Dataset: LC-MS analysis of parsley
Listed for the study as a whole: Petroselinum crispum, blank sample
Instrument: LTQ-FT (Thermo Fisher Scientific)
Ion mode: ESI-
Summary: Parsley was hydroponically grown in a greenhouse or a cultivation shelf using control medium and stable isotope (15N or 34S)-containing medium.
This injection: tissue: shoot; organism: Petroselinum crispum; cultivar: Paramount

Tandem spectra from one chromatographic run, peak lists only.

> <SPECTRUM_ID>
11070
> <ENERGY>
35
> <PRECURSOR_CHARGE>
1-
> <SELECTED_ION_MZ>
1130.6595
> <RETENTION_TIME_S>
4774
717.3923,1.000
1085.3744,0.521
1024.5953,0.407
698.6704,0.377

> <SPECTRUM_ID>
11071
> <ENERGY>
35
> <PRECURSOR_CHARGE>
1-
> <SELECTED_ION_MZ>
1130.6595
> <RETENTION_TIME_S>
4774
1066.9280,1.000
858.3738,0.900
1012.4624,0.832
1087.5347,0.639
847.6305,0.604
955.4098,0.527
1017.5209,0.331

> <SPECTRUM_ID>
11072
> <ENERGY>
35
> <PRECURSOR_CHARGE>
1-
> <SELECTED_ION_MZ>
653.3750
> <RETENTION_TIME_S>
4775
399.2620,1.000
398.1550,0.790
397.0812,0.735
416.3147,0.372
417.3719,0.325
415.0724,0.254
305.1121,0.101
627.3945,0.090
306.2070,0.082
237.1278,0.079
619.1995,0.067
307.1713,0.058
235.1086,0.053
525.2296,0.039
637.6035,0.036
579.3612,0.028
610.6976,0.028
279.1977,0.024
405.3507,0.023
593.8400,0.023
609.3585,0.021
611.5868,0.020
289.1129,0.019
535.3654,0.019
381.2138,0.018
448.6746,0.015
447.1346,0.014
578.7266,0.013
349.3299,0.012
370.9325,0.012
570.3141,0.012
591.6256,0.012
635.1675,0.011
523.1913,0.011

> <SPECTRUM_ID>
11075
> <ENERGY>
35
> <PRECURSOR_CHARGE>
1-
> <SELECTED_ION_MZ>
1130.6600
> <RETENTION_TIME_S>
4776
874.7634,1.000
476.4615,0.620
607.0376,0.570
1086.4465,0.570
1066.4047,0.365
632.7742,0.292
681.2449,0.280
1042.5298,0.215
386.4493,0.196
781.2139,0.195
961.4398,0.176

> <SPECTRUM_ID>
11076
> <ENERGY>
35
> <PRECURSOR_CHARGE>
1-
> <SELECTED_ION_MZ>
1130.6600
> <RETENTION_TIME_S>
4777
1006.9651,1.000
565.1341,0.241
876.9180,0.229
1113.7002,0.224
780.7867,0.200
418.8546,0.190
473.2632,0.158

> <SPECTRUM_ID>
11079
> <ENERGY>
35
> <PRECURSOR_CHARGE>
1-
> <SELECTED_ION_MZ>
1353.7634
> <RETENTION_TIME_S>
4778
1317.3628,1.000

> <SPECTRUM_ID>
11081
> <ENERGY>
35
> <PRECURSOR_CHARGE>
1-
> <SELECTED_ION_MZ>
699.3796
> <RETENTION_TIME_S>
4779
653.1614,1.000
397.2217,0.077
415.2503,0.016

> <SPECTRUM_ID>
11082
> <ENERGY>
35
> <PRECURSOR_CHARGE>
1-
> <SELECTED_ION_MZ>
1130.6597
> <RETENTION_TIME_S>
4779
477.4617,1.000
731.0684,0.780
850.9060,0.762
1025.5557,0.751

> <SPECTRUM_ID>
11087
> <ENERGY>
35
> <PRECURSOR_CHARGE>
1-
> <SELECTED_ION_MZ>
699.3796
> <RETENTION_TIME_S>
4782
653.1879,1.000
397.2626,0.092
415.2390,0.010

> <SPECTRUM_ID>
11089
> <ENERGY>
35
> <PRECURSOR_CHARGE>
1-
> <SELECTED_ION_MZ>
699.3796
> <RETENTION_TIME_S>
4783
654.2980,1.000
653.2621,0.806
681.1554,0.100
680.2922,0.098
553.5723,0.056
467.4604,0.053
682.0297,0.049
285.2545,0.048
487.8392,0.048
650.2233,0.047
255.2747,0.046
588.9509,0.041
486.3871,0.039
648.6245,0.038
640.3212,0.036
528.9797,0.034
398.3488,0.030
415.1328,0.027
580.9747,0.027
451.3021,0.027
331.2427,0.026
560.3803,0.026
546.0115,0.025
329.2878,0.023
657.4202,0.020
433.4197,0.020
368.1389,0.019
305.0361,0.017
637.0016,0.016
397.2232,0.016
450.1470,0.016
299.1459,0.013
482.2528,0.013
418.9430,0.012
373.2866,0.011

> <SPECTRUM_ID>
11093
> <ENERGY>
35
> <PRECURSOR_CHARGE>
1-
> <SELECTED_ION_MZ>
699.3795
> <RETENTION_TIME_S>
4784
653.2139,1.000
397.1483,0.068
415.1255,0.013

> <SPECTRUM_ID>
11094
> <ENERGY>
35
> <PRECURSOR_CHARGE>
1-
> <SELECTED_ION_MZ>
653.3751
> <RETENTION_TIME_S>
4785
397.1617,1.000
415.1870,0.368
235.1055,0.071
305.0771,0.063
287.1038,0.053
253.0342,0.014
255.3229,0.011
323.1211,0.011

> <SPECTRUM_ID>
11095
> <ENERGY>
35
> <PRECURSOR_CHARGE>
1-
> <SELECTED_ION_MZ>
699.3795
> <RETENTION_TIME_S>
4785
654.2325,1.000
653.1671,0.595
397.1944,0.110
504.1270,0.044
398.0974,0.032
435.8055,0.029
462.1718,0.026
263.0851,0.025
476.2668,0.024
657.2860,0.023
685.6357,0.023
681.5069,0.022
655.5907,0.019
656.3199,0.019
421.2859,0.018
563.9856,0.017
596.8746,0.017
650.3483,0.017
249.0802,0.014
659.9836,0.013
596.0225,0.012
292.9236,0.011
444.1832,0.011
584.2031,0.011

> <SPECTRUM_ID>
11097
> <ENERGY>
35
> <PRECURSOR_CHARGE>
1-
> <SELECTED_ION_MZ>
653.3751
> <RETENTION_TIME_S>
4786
397.2756,1.000
398.2696,0.627
415.2130,0.260
416.1690,0.210
305.1490,0.062
235.1221,0.054
287.2110,0.054
305.9708,0.029
636.5366,0.028
608.1962,0.027
288.1956,0.024
236.1830,0.020
447.2356,0.018
627.1115,0.018
323.2972,0.017
618.5165,0.015
496.2227,0.010

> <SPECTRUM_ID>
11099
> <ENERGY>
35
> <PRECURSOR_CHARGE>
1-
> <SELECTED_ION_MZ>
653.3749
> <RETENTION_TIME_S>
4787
397.1262,1.000
415.1448,0.359
235.0521,0.068
305.1261,0.067
287.1555,0.046
253.1920,0.015

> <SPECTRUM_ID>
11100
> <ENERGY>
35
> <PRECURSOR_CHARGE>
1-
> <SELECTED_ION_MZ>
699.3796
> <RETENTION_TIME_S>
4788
654.2582,1.000
653.1136,0.241
397.2004,0.061
684.4141,0.048
685.8022,0.035
681.1881,0.035
682.5463,0.032
660.1866,0.026
398.0787,0.023
606.3830,0.022
683.5461,0.020
629.5705,0.017
571.4932,0.017
583.4772,0.014
468.3290,0.014
656.1494,0.014
552.9341,0.013
555.8522,0.012
587.7025,0.011
532.9004,0.011
663.3810,0.011

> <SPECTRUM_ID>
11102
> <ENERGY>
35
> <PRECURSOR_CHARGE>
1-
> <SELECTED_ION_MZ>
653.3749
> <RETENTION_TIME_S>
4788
397.1671,1.000
398.1785,0.890
415.2052,0.394
416.2297,0.344
305.1297,0.206
235.0256,0.115
306.0444,0.101
288.1645,0.073
287.2637,0.058
236.1313,0.051
610.4444,0.047
608.4686,0.040
253.7270,0.027
447.0850,0.023
612.8681,0.021
635.3896,0.021
317.0482,0.020
618.0376,0.018
324.2136,0.016
627.3406,0.015
363.4130,0.015
569.3649,0.014
586.1279,0.012
201.0701,0.012
353.2492,0.012
582.2241,0.012
567.4023,0.011

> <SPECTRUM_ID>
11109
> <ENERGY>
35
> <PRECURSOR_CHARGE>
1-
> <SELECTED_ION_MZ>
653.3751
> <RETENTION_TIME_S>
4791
397.2137,1.000
398.2135,0.723
416.2341,0.219
415.2525,0.207
235.2332,0.061
305.2236,0.059
608.4598,0.057
586.0240,0.052
631.6676,0.048
627.3126,0.038
566.2836,0.037
635.8810,0.036
618.5449,0.030
341.3777,0.029
454.4910,0.029
303.1540,0.026
623.3058,0.025
636.5600,0.024
610.5478,0.023
287.9812,0.023
287.1072,0.021
570.3891,0.021
502.7900,0.020
306.1588,0.020
533.8221,0.020
549.5768,0.018
611.8749,0.018
236.0184,0.017
506.1017,0.017
596.3646,0.016
558.5046,0.016
562.4954,0.015
485.2633,0.015
638.5486,0.015
591.2821,0.014
342.8074,0.013

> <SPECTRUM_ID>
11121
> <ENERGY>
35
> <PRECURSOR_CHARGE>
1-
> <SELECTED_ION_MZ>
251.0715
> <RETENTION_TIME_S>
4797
207.1260,1.000
223.2266,0.671
99.0984,0.235
182.9142,0.187
208.1592,0.172
221.1145,0.136
166.0891,0.131
95.9833,0.116
220.1423,0.099
97.0153,0.098
236.2028,0.093
188.9439,0.088
222.1102,0.084
197.2201,0.080
210.1502,0.070
134.8490,0.069
235.1355,0.053
232.9768,0.051
224.1360,0.049
193.8362,0.047

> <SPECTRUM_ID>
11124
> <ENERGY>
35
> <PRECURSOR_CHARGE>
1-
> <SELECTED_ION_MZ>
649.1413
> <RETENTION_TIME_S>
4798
605.1691,1.000
631.4213,0.060
583.1407,0.041
487.4042,0.036
563.1826,0.035
268.9429,0.034
565.0763,0.021
612.3550,0.020
462.2112,0.018
485.4617,0.018
498.8347,0.014
507.3594,0.013
585.1094,0.012
630.0259,0.012
552.5577,0.011
385.9703,0.010

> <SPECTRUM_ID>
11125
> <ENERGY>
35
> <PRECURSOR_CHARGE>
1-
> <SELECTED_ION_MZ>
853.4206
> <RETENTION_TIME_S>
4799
836.3513,1.000
736.3202,0.500
794.5173,0.429
810.4386,0.409
732.4363,0.357
808.5464,0.312
750.5253,0.286
680.3312,0.249
718.3730,0.248
735.6135,0.169
776.4529,0.161
774.6133,0.142
818.2949,0.131
775.5530,0.130
791.9528,0.097
700.2780,0.091
524.2183,0.089
452.3851,0.077
780.1230,0.073
792.5725,0.063
706.0273,0.062
762.2287,0.058
523.2936,0.057
745.4466,0.053
393.0965,0.050
267.1170,0.049
634.1968,0.047
522.3334,0.044
744.1921,0.041
824.0173,0.039
488.1918,0.037
310.3358,0.034
756.4619,0.034
678.4455,0.031
734.2829,0.031
780.7774,0.029

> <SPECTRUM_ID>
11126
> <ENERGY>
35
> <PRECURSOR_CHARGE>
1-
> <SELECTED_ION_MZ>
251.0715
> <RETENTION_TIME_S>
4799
207.1292,1.000
223.1992,0.517
232.9612,0.441
208.0300,0.331
206.1355,0.323
194.1734,0.318
205.1496,0.262
176.8921,0.157
179.0423,0.154
193.2497,0.103
180.9761,0.095
209.2285,0.091
190.9853,0.082
122.9428,0.082
183.0986,0.063
157.0827,0.062
150.9185,0.055
236.0462,0.045

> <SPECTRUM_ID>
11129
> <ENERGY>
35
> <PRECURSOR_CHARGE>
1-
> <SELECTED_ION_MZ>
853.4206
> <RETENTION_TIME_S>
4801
835.3921,1.000
775.4541,0.391
791.3059,0.355
735.5214,0.342
793.2388,0.333
749.2757,0.214
679.3026,0.177
737.5092,0.168
773.3217,0.149
817.3327,0.144
717.3995,0.140
705.2014,0.139
745.3508,0.114
779.4031,0.113
541.6317,0.096
683.4036,0.090
563.4255,0.084
808.8984,0.083
763.2578,0.082
249.1466,0.073
805.5889,0.068
781.5131,0.058
545.3235,0.053
731.0457,0.052
559.4059,0.051
753.4850,0.047
523.3759,0.045
761.2036,0.044
429.3460,0.043
809.6530,0.042
743.1622,0.039
709.6077,0.037
459.3901,0.032
719.6680,0.031
441.4650,0.030
522.1652,0.029

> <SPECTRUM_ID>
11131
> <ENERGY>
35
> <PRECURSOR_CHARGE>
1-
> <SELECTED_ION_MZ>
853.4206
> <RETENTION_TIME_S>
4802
808.2097,1.000
794.2161,0.719
836.3076,0.716
736.4830,0.497
824.3614,0.327
818.3807,0.311
748.1511,0.219
746.5477,0.202
680.0588,0.193
750.1126,0.188
774.6665,0.188
776.5156,0.184
831.8730,0.174
809.8904,0.173
524.1302,0.140
735.3812,0.139
731.3022,0.129
732.5157,0.117
766.3122,0.097
775.8607,0.094
810.6469,0.084
722.3393,0.083
620.3541,0.074
560.2678,0.073
292.1103,0.069
791.2220,0.065
782.7856,0.063
762.8158,0.062
558.5305,0.059
792.3089,0.055
744.5942,0.052
691.5884,0.048
799.6604,0.042
664.3082,0.041
826.3668,0.040
448.1979,0.038

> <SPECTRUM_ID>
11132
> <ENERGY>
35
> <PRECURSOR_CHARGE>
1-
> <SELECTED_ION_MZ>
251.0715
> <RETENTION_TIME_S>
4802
207.1170,1.000
232.9450,0.554
222.1803,0.409
223.1140,0.401
235.0350,0.366
206.1792,0.303
194.2341,0.212
208.2614,0.195
179.0968,0.126
200.7878,0.108
149.1456,0.096
147.1687,0.061
193.1470,0.060
217.0209,0.057
159.0347,0.047
133.1536,0.043
136.9783,0.042
111.0226,0.039
204.8989,0.035
96.8872,0.034
175.0547,0.031
116.9404,0.028
230.9427,0.028
145.0783,0.025

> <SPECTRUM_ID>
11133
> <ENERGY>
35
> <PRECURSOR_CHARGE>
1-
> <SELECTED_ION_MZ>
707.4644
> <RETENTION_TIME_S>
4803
279.2534,1.000
277.3064,0.771
445.2986,0.180
689.4238,0.051
513.2960,0.048
643.0818,0.048
663.1220,0.040
281.2879,0.039
457.3981,0.035
564.3212,0.032
447.3551,0.030
688.4305,0.029
645.4870,0.025
620.1657,0.022
648.8495,0.019
368.9346,0.019
618.7908,0.019
617.4600,0.017
663.7921,0.017
495.2526,0.016
673.5169,0.015
489.4349,0.014
534.4702,0.014
539.2825,0.014
545.6595,0.014
653.3370,0.014
456.4597,0.013
684.7981,0.011
391.2424,0.011
660.8342,0.010

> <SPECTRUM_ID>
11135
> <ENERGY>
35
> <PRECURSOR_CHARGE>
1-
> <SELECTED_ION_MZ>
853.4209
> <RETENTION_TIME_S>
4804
835.3012,1.000
735.3538,0.570
791.3644,0.408
793.2872,0.382
775.3815,0.323
749.2252,0.265
717.5342,0.255
823.3378,0.200
809.0463,0.172
719.5927,0.142
773.4427,0.138
679.3058,0.110
707.6324,0.101
737.5090,0.096
731.4423,0.090
733.4062,0.071
817.9089,0.071
807.2805,0.069
753.2947,0.066
778.8588,0.064
699.1069,0.060
705.1615,0.060
672.0858,0.058
817.2881,0.053
781.4401,0.052
779.5329,0.043
429.1758,0.042
745.4610,0.041
794.0752,0.038
787.4419,0.036
833.7946,0.036
544.7577,0.034
541.3492,0.031
757.1115,0.030
563.4395,0.029
350.3571,0.029

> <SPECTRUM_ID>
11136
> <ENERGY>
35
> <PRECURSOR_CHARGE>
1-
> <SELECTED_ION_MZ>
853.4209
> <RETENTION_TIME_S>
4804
836.2816,1.000
736.4691,0.643
774.5587,0.623
808.2321,0.476
794.3156,0.375
818.4521,0.309
524.1660,0.233
249.8949,0.196
620.5820,0.189
754.5584,0.187
720.5496,0.186
747.8954,0.171
728.1131,0.166
776.5585,0.165
810.2539,0.149
791.3585,0.144
718.3350,0.138
732.7176,0.133
792.4452,0.116
750.5093,0.110
738.3737,0.092
517.2351,0.080
312.7968,0.076
546.2407,0.075
694.7300,0.071
780.1943,0.069
824.4044,0.069
782.3720,0.066
509.5182,0.065
779.3052,0.064
700.4092,0.062
426.3694,0.061
522.3494,0.055
790.3868,0.051
498.2076,0.051
680.0182,0.050

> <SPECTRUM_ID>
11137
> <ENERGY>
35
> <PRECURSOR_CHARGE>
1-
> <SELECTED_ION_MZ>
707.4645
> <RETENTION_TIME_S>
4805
279.3071,1.000
277.2660,0.830
445.2818,0.299
447.3588,0.078
639.8162,0.052
615.0513,0.050
645.5286,0.043
654.1277,0.039
468.9119,0.033
429.3115,0.032
513.3687,0.032
690.0594,0.029
664.3168,0.027
488.9728,0.027
667.0583,0.026
622.9393,0.024
341.3291,0.023
545.5250,0.022
686.8483,0.022
541.3274,0.022
246.1909,0.019
619.1216,0.018
367.1508,0.018
679.5426,0.018
603.3198,0.017
213.2202,0.017
689.2128,0.017
671.0723,0.017
318.6729,0.015
446.6667,0.015
523.5648,0.013
581.5579,0.012
349.2239,0.011

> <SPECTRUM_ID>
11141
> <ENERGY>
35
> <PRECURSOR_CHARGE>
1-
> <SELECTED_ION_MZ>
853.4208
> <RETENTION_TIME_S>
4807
835.3416,1.000
735.3909,0.540
775.4888,0.470
793.4335,0.439
791.3278,0.336
809.4956,0.204
679.0600,0.202
773.3927,0.153
717.4040,0.145
808.7703,0.141
749.1898,0.113
737.5663,0.095
745.1870,0.089
730.9055,0.088
719.4699,0.087
806.7274,0.069
817.6860,0.055
805.4650,0.047
823.3248,0.043
705.4043,0.043
699.5784,0.042
721.4091,0.041
761.6288,0.038
749.8207,0.038
743.2829,0.037
765.6238,0.034
340.8311,0.032
731.7590,0.031
824.3977,0.031
480.6829,0.031
799.5093,0.029
825.3870,0.029
585.2643,0.028
720.4496,0.026
771.2039,0.026
753.1304,0.025

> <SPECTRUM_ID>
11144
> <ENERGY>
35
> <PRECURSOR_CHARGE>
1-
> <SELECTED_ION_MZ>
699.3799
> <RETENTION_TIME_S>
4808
653.2844,1.000
681.5106,0.107
677.3997,0.087
279.2054,0.087
523.6597,0.081
684.5193,0.065
607.5827,0.063
495.5857,0.063
680.5888,0.061
676.0905,0.057
534.9553,0.056
213.0018,0.052
527.1765,0.052
553.3434,0.051
630.5262,0.049
669.4285,0.049
531.5919,0.048
473.3691,0.047
641.1509,0.045
405.1504,0.044
501.2762,0.044
550.4092,0.043
512.5304,0.041
255.1331,0.041
305.2242,0.038
639.0980,0.035
542.2001,0.032
660.9234,0.030
615.5423,0.029
619.1804,0.029
670.1384,0.027
422.1454,0.026
515.3734,0.025
643.9501,0.025
636.8658,0.023
574.3052,0.023

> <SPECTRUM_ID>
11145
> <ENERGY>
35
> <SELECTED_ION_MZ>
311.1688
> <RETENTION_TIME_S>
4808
183.0155,1.000
293.2368,0.186
183.9759,0.076
197.0211,0.056
267.2378,0.051
170.0391,0.044
247.1836,0.034
249.2808,0.034
240.0890,0.032
239.2964,0.027
268.2910,0.027
225.1503,0.025
253.0923,0.024
265.2930,0.023
290.9667,0.019
269.3142,0.017
227.2083,0.016
283.1877,0.014
226.0148,0.014
180.9889,0.011
197.8955,0.011

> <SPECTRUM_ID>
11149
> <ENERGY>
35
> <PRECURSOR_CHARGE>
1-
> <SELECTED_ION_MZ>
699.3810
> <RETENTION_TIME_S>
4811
653.1600,1.000
655.3367,0.097
403.4403,0.095
683.6325,0.090
428.1646,0.076
681.8122,0.070
611.3672,0.066
513.5253,0.065
679.0181,0.056
400.1585,0.051
633.9797,0.048
465.4205,0.047
445.5276,0.041
555.9860,0.039
275.3082,0.038
397.1436,0.038
279.1496,0.036
414.8844,0.035
553.1422,0.032
400.8136,0.031
680.2230,0.031
603.2256,0.031
638.3309,0.029
664.9703,0.029
663.2554,0.028
605.4205,0.028
653.8466,0.027
650.5416,0.027
609.7025,0.026
608.7180,0.024
621.6849,0.023
641.7036,0.023
690.1217,0.022
295.2959,0.019
484.5688,0.019
477.3622,0.018

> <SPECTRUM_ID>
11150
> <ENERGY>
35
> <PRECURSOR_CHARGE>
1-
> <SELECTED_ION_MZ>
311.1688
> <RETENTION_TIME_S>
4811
182.9831,1.000
293.0787,0.205
184.0930,0.089
267.2546,0.066
169.9174,0.055
225.0586,0.054
197.1252,0.052
198.0250,0.036
240.1779,0.024
225.9841,0.023
282.9773,0.021
254.0203,0.019
268.1149,0.019
227.1490,0.018
269.0937,0.018
265.0786,0.018
279.1060,0.016
211.0866,0.015
211.9922,0.011
248.1153,0.011

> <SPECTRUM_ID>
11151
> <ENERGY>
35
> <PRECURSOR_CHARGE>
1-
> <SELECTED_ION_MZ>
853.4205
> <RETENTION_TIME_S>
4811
809.0900,1.000
708.8302,0.555
777.4561,0.342
751.6040,0.298
846.1284,0.289
836.9252,0.286
812.1219,0.260
821.6625,0.251
736.2142,0.250
737.0822,0.246
552.4968,0.196
765.0939,0.192
779.1367,0.179
681.3375,0.173
719.5361,0.171
689.7571,0.168
325.1266,0.159
797.2928,0.153
707.4252,0.152
810.6373,0.151
459.2679,0.150
793.3748,0.143
456.5599,0.143
837.7006,0.143
775.4228,0.142
291.2615,0.141
513.0961,0.133
733.7855,0.121
485.9788,0.121
705.7065,0.118
682.0877,0.113
818.9617,0.109
709.4732,0.097
469.1863,0.085
481.3232,0.080
817.3481,0.079

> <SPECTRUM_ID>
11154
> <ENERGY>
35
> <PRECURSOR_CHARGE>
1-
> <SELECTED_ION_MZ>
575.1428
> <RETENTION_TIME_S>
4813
531.1232,1.000
501.2546,0.135
519.1899,0.066
457.1450,0.029
474.9940,0.021
529.6340,0.017
487.1727,0.015
556.6494,0.010

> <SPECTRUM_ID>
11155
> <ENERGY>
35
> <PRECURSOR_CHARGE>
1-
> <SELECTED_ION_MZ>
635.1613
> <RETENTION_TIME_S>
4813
299.1704,1.000
593.3005,0.219
284.0285,0.203
575.0396,0.164
617.2119,0.059
341.0961,0.046
502.9029,0.046
589.1062,0.040
403.3069,0.026
473.1056,0.026
567.1392,0.022
612.5843,0.017
557.2819,0.017
591.3763,0.017
443.2302,0.016
607.2797,0.014
285.0791,0.013
413.1445,0.012
347.1408,0.012
546.5814,0.012
560.9983,0.011
343.4122,0.010

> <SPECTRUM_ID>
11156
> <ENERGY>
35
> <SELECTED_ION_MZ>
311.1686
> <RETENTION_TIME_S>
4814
182.9709,1.000
293.2702,0.214
184.0692,0.099
267.1074,0.071
196.9993,0.068
225.1359,0.056
247.0812,0.046
226.0429,0.042
169.9622,0.036
283.2621,0.034
249.1685,0.027
268.0936,0.024
239.0445,0.022
198.2418,0.021
265.0984,0.014
227.7712,0.012
212.1667,0.012
254.2483,0.010

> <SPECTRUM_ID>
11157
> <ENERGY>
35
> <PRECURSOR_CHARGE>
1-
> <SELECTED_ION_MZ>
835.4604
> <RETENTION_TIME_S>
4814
817.3928,1.000
321.2820,0.843
260.2530,0.458
775.3830,0.344
303.1393,0.120
773.3087,0.110
675.4615,0.071
791.3847,0.068
347.3082,0.059
789.5718,0.053
767.4175,0.040
583.2086,0.039
539.1251,0.033
287.1643,0.033
304.2932,0.032
761.1049,0.029
745.3527,0.028
805.3879,0.024
776.6734,0.024
540.3155,0.022
577.2524,0.020
669.6163,0.018
729.4763,0.018
529.4960,0.017
599.7612,0.016
281.3210,0.016
601.3380,0.016
251.2499,0.016
604.9876,0.014
322.2146,0.014
743.3801,0.014
563.0958,0.013
755.3752,0.013
799.5678,0.013
483.2784,0.013
752.3213,0.012

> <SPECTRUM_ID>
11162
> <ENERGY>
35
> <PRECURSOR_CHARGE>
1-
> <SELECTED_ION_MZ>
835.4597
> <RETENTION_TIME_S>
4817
321.2963,1.000
817.3860,0.887
260.2585,0.434
303.1855,0.149
773.1486,0.107
583.2640,0.077
601.0427,0.072
539.3657,0.058
391.2363,0.057
775.4290,0.051
605.2865,0.033
731.1758,0.031
345.2687,0.029
773.7847,0.029
579.3744,0.026
675.3431,0.025
387.1234,0.025
745.5480,0.025
536.5734,0.024
788.9160,0.024
729.4572,0.023
805.7283,0.022
540.6049,0.021
791.4418,0.020
683.2856,0.020
377.3959,0.018
613.4868,0.016
735.2339,0.016
554.6020,0.016
304.1295,0.015
759.5443,0.015
755.4723,0.014
771.1630,0.013
615.8052,0.013
565.4814,0.012
749.1911,0.012
